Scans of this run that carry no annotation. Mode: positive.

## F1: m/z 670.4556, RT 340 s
**high** 670.4540
**low** 644.5885,391.3076,668.4684,117.0928,667.4703,331.2317,118.0893,392.3089,498.9300,619.1805,177.1155,195.0483,507.4262,179.0855,505.3266,507.4660,502.9221,594.3665,175.1376,350.0777,430.1600,139.0023,368.9188,149.1314,197.1109,254.0629,255.1555,260.2055,387.7758,667.3481,137.0090,188.0075,267.1215,507.9608,651.4096

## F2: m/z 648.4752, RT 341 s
**high** 337.1021
**mid** 117.0882,175.1333,137.1046,108.0824,176.1419,338.1072
**low** 233.1753,204.1499,224.1671,367.2670,231.1598,157.1226,291.2116,483.3517,101.0933,166.1249,645.5721,87.0405,193.1906,332.1516,611.7073,157.0015,263.1924,317.0865,300.2186,193.1392,483.3194,87.0790,143.0869,146.1113,173.1250,452.3733,612.2049,645.4627,408.2816

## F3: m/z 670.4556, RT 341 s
**high** 670.4562
**low** 644.5878,429.0960,355.0733,356.0818,186.1244,645.5950,244.1643,387.1632,427.3916,542.3154,351.2906,279.1883,391.2995,291.1653,501.8300,117.0768,352.2819,363.1676,172.0139,312.3055,337.1150,355.2706,179.0146,231.1629,311.2466,393.3086,505.3576,632.3171,657.0092,667.1154,125.0738,135.0996,327.3107,495.2496,121.0092

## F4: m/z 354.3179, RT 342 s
**high** 331.3054,354.3193
**mid** 313.2942,332.3091,131.0865
**low** 314.2972,147.0826,129.0690,331.2609,349.3181,350.3158,101.0365,77.0017,135.1126,75.0244,99.0588,216.1845,153.0832,85.0943,295.2847,171.1372,161.0965,261.1936,312.2346,349.2744,75.0428,97.0612,103.0564,333.3170,121.1004,275.2414,323.6720,133.0838,209.0864,245.0103,331.8958

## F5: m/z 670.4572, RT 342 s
**high** 670.4548
**low** 644.5753,645.6031,331.2110,667.4520,98.0987,215.1464,668.5148,233.1755,441.0564,208.9164,391.3036,211.0994,360.2444,122.0135,342.1946,620.3179,234.8664,463.2513,562.3895,507.4324,668.4530,235.1810,302.1458,667.9769,223.0950,243.1207,243.8728,531.9446,656.5588,308.2031,541.5060,277.1615,346.6841,370.8402,498.2636

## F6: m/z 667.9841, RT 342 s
**high** 643.6018
**mid** 391.3089,667.9839,425.3039,499.1935,344.2630,545.3959,665.4789,624.1085,666.0453,561.2792,665.5717,83.0792,171.0262,644.5913,115.0717,645.6045,664.4882,370.8114,444.7328,649.9039,302.2044,355.0736,376.7856,409.2524,507.4219,257.0838,277.2219,356.0763,666.4557,255.1560,325.1884,621.4296,632.5596,136.0574,171.0083

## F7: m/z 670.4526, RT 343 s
**high** 670.4603
**low** 372.7999,644.5765,369.8008,507.9366,507.4449,645.5914,111.1143,391.3038,340.1615,667.3310,137.1038,87.0395,668.7642,133.0826,244.1600,300.0638,500.2012,546.1373,569.3770,178.9934,646.5885,117.0897,338.7645,131.0565,164.1077,175.1327,555.1486,195.0648,298.2503,302.2037,329.1566,356.0789,408.3188,324.1919,623.9206

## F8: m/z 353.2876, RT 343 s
**high** 331.3027
**mid** 313.2878,349.3152,351.2152,332.3048
**low** 77.0020,258.8624,99.0608,145.1059,79.0188,146.1028,308.2178,97.0420,125.1257,127.0917,111.1126,129.0768,126.0535,143.0785,295.2848,115.9620,259.1292,113.0783,163.1145,135.0826,243.2121,282.3199,151.1360,165.0035,165.0946,147.0827,285.2625,333.2929,334.7984,330.8157,99.0283

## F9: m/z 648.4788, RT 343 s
**high** 337.1033
**mid** 338.1071
**low** 137.1068,204.1504,175.1329,157.1239,117.0927,166.1288,195.1491,158.1259,101.0944,645.4261,158.9830,644.6140,645.6063,115.0693,131.0829,108.0852,111.0788,175.0927,239.1248,102.0959,140.0103,229.0208,646.5405,568.0948,440.7865,231.1472,349.3021,378.2475,369.1560,149.0554,289.2178,465.3554,645.4954,197.0844

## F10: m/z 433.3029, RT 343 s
**high** 281.1022,194.9918,214.9816
**mid** 178.9990,196.9781,197.0077,265.0783,431.2812,229.0043,198.9949,396.8054,414.3401,285.0945,297.1180,267.0872,299.1181,158.1525,235.8869,249.0273,249.0879,365.1357,407.2904,214.0084,164.9846,335.9876,348.9919,366.8011,431.1902,152.0820,210.9812,317.2150,349.9584,151.1537,167.0722,216.9785,316.0273

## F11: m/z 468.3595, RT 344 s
**high** 468.3615
**low** 465.3773,423.7291,213.1480,301.1202,233.1737,208.2186,408.0455,187.0361,125.0888,425.3749

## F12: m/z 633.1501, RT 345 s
**high** 633.1497
**mid** 373.0994
**low** 355.0691,357.0667,223.0649,374.0981,371.0977,358.0673,225.0640,299.0771,268.9991,447.1165,372.1047,301.0628,224.0628,360.0240,300.0632,225.0350,431.0833,267.0064,297.0834,629.4609,361.0244,356.0654,298.0891,448.1297,281.1326,227.0453,375.0732,429.0951,286.0089,209.0288,359.0262,432.0918,304.0033,137.1057

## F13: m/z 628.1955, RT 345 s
**high** 371.1020,355.0703,223.0635
**mid** 356.0710,372.1008,445.1175,225.0421,299.0649,373.0978,446.1212,285.0113,224.0644,359.0334,357.0692
**low** 297.0826,429.0870,281.0547,358.0676,341.0219,207.0289,625.0379,266.9998,286.0099,301.0634,360.0339,447.1107,167.0550,282.0478,374.1089,300.0613,371.0439,283.0320,342.0153,283.0544,265.0161,208.0334

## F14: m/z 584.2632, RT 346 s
**high** 299.1399
**mid** 584.2648,300.1432,286.1310
**low** 287.1356,301.1549,271.1477,227.1159,211.0875,269.1102,223.0961,285.1213,298.1293,525.2349,271.1045

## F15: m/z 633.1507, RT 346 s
**high** 633.1518
**low** 355.0688,371.1012,223.0580,372.0991,374.1000,373.1043,630.0623,224.0609,447.1036,357.0710,300.0583,403.2984,269.0154,631.4557,299.0778,431.0976,193.1164,266.9941,301.0615,287.0333,617.4345,247.1673,169.0987,430.0915,331.1060,359.0818,225.0705,628.1114,630.2307,446.1310,466.3820,561.0547,612.1885,375.0859,429.0828

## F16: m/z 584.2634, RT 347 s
**high** 299.1398
**mid** 584.2648,286.1315,300.1418
**low** 301.1571,287.1360,227.1147,271.1445,582.2547,288.1401,268.1214,211.0852,239.1201,213.1074,284.1137,225.1013,465.2507,569.2286

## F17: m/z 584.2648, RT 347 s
**high** 299.1390
**mid** 584.2657,301.1536,286.1323,300.1433
**low** 302.1565,288.1483,287.1338,285.1217,582.2424,581.3466,538.2636,269.1049,199.1241,298.8311,525.2490,243.1143,271.1444,211.0935,226.1090,581.5435,298.1423,229.1341,524.2390

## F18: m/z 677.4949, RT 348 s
**high** 365.1388,108.0825,233.1705,175.1313
**mid** 117.0897,291.2152,204.1538,137.1033,337.1073,262.2006,173.1172,166.1250,378.7888,674.5012,361.1873
**low** 349.2563,118.0910,366.1349,657.4621,257.1246,425.3391,101.0915,300.2162,157.1233,425.3128,115.0744,363.1765,588.1339,673.4046,214.1152,304.2372,351.1584,650.0917,335.2194,485.9990,508.9525

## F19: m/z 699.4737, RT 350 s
**high** 699.4779
**low** 697.4918,298.1880,665.1254,696.6113,152.0894,257.2440,141.1600,303.0838,327.1870,218.9808,244.1601,505.8703,303.0217,200.0087,677.0338,688.4786,371.0466,215.1459,223.0650,239.2443,337.1038,448.1187,499.6017,680.2852,175.1340,465.3285,696.9992,224.0672,567.1995,574.8995,301.0676,310.1924,483.2612,658.1703

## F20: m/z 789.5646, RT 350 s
**high** 789.5692
**low** 337.1091,397.2856,785.1728,357.2738,480.3292,768.5909,338.1042,224.1663,442.3576,785.5729,493.1764,622.8521,623.0284,445.2489,489.9312,175.1213,309.1908,358.2825,416.2726,203.0132,250.1790,427.9240,494.3292,675.7424,786.1578,786.5074,117.0813,787.1374,95.0786,475.1599,732.4903,787.5917,239.8583,732.5295,787.5407

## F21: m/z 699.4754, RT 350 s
**high** 699.4733
**low** 696.5082,697.2931,223.0648,115.0736,117.0814,617.2827,215.0005,337.0931,385.2012,680.5376,308.2936,346.2086,498.5316,601.5091,148.0986,469.3057,693.4812,695.4384,221.0892,233.1683,339.2186,649.1377,657.0607,693.2900,196.9839,209.0754,276.9005,432.0736,443.0048,445.1259,397.8440,493.1129,697.4964,99.0756,297.0757

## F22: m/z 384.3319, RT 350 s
**high** 384.3296
**low** 338.3390,126.9672,325.0461,382.3597,125.0198,175.1549,254.2458,304.7840,137.1361,321.3212,142.1229,361.7902,175.0046,149.1343,240.1516

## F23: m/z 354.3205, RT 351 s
**high** 331.3020
**mid** 354.3189,313.2907,332.3071
**low** 314.2964,295.2783,77.0037,147.0869,349.3140,333.3000,145.1039,95.0123,117.0712,118.0741,113.0737,296.2791,99.0570,233.1928,131.0835,352.3219,121.0678,103.0468,148.0978,167.1209,127.1468,205.1561,277.1896,254.3001,280.2601,111.1073,132.0783,209.0692,306.1243,352.3566,101.0421,127.0962

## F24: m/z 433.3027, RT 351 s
**high** 433.2978
**mid** 194.9963,197.0122,213.0039,228.9971,178.9990
**low** 283.0813,263.0997,267.0851,214.0140,180.9781,413.3446,210.9903,213.9907,199.9988,214.9847,191.1666,164.9845,281.1086,215.0119,431.3664,293.2155,201.0111,229.9986,265.0676,154.9902,431.2576,247.0109,182.9707,250.0775,253.1001,361.0190,264.1019,269.1010,406.2048,191.0935

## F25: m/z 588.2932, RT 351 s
**high** 301.1558
**mid** 588.2960,288.1487
**low** 302.1583,299.1392,289.1516,586.2788,273.1218,300.1448,303.1616,229.1304,286.1314,515.2645,273.1569,466.2305,290.1530,558.0273,214.1451,464.2181,227.1159,259.1089

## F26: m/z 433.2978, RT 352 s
**high** 433.2994
**mid** 197.0098
**low** 178.9973,228.9977,267.0905,194.9922,198.0125,269.0876,281.1114,164.9920,195.9947,213.9835,214.0042,214.9864,322.9214,431.2523,352.1900,180.9807,180.9984,283.0847,249.0778,414.3262,173.9906,213.0027,351.1942,175.1438,229.9949,297.0997,196.0490,161.1267,198.9897,211.9836,177.9764,263.0945,406.1745,196.9750

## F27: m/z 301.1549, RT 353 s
**high** 301.1548
**mid** 299.1815,273.1630
**low** 223.0258,209.8760,213.1301,241.1476,201.8584,213.1042,258.1490,197.0632,258.1303,299.3440,227.1178,259.1462,185.0705,225.1086,241.1161,242.1367

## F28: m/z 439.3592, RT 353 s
**high** 439.3592
**low** 437.2159,208.1755,196.9642,152.1453,401.3735,107.0816,203.1352,133.0988,393.3508,422.3292,193.1560,281.1041,271.2318,341.0350,343.2589,343.2872,224.0506,377.3146,231.2458,165.1212

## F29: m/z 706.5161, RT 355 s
**high** 175.1322,137.1038,233.1729,117.0888
**mid** 365.1346,291.2188,337.1048,157.1196,204.1539,483.3441
**low** 131.0688,87.0415,282.0518,349.2602,108.0838,541.3990,99.0773,166.1233,173.1152,262.2001,372.1037,542.3801,407.2909,118.0957,393.1009,100.0815,158.1169,271.1935,292.7178,109.0863,337.1430,115.0764,161.1407,582.4318,704.5327,155.1039

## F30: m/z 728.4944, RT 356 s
**high** 728.4971
**low** 337.1071,721.1176,117.0895,564.3808,349.2677,107.0730,180.9807,327.6562,586.9301,244.1727,719.8801,685.4171,725.5058,294.9675,563.8914,671.2186,233.1702,302.2065,216.1440,365.1318,413.3051,726.7911,115.0637,543.3859,706.0371,291.2108,331.2382,418.3023,726.0002,354.9561,388.8754,611.3600,663.9946,309.1618,322.7233

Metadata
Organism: Homo sapiens
Instrument: maXis
Clinical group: healthy
Material: feces
Title: DrugMetabolism
